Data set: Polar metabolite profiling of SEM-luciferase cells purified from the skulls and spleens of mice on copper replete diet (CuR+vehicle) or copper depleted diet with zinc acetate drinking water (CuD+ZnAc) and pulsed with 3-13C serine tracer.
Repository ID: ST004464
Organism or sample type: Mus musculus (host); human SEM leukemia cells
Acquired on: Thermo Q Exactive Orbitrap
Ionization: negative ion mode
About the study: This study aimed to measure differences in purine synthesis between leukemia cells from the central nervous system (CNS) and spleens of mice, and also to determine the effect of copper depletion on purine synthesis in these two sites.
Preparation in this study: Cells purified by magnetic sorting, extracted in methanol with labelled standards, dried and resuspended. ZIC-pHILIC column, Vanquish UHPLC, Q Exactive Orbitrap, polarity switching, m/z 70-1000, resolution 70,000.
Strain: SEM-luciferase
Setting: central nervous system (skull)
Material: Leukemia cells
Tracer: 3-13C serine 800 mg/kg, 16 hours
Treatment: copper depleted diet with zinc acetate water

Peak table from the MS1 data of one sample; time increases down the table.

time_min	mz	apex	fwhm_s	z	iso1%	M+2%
6.77	80.012	4.2e5	55	-	-	-
6.77	124.994	3.7e5	29	-	-	-
6.77	107.037	3.4e5	15	-	-	-
6.77	201.052	3.3e5	10	-	-	-
6.77	350.079	3.1e5	7	-	-	-
6.77	267.073	3.0e5	17	-	-	-
6.77	485.020	2.9e5	14	-	-	-
6.79	293.177	1.5e6	68	-	-	-
6.79	277.038	7.3e5	21	-	-	-
6.79	362.055	4.6e5	32	-	-	-
6.79	91.030	2.7e5	29	-	-	-
6.81	254.698	1.8e6	18	3	41	-
6.81	362.043	1.7e6	30	-	-	-
6.81	349.015	1.3e6	18	-	-	-
6.81	258.024	1.1e6	18	-	-	-
6.81	272.023	6.0e5	11	-	-	-
6.81	382.552	4.4e5	22	-	-	-
6.81	126.969	2.8e5	18	-	-	-
6.81	160.062	2.8e5	12	-	-	-
6.81	458.025	2.2e5	8	-	-	-
6.81	209.990	2.1e5	18	-	-	-
6.83	403.557	4.6e6	20	2	38	-
6.83	102.056	4.5e6	18	1	6	-
6.83	367.070	3.2e6	16	1	16	-
6.83	365.055	1.5e6	39	-	-	-
6.83	820.576	9.4e5	52	-	-	-
6.83	331.055	9.4e5	15	-	-	-
6.83	366.074	9.4e5	16	-	-	-
6.83	305.025	7.2e5	22	-	-	-
6.83	135.024	6.4e5	9	-	-	-
6.83	364.056	4.9e5	37	-	-	-
6.83	101.036	2.9e5	41	-	-	-
6.83	125.002	2.9e5	26	-	-	-
6.83	296.890	2.4e5	18	-	-	-
6.83	161.046	2.3e5	9	-	-	-
6.85	135.945	1.8e6	63	-	-	-
6.85	808.125	1.6e6	17	1	55	-
6.85	336.329	1.4e6	57	-	-	-
6.85	413.073	1.4e6	13	-	-	-
6.85	364.043	7.7e5	20	-	-	-
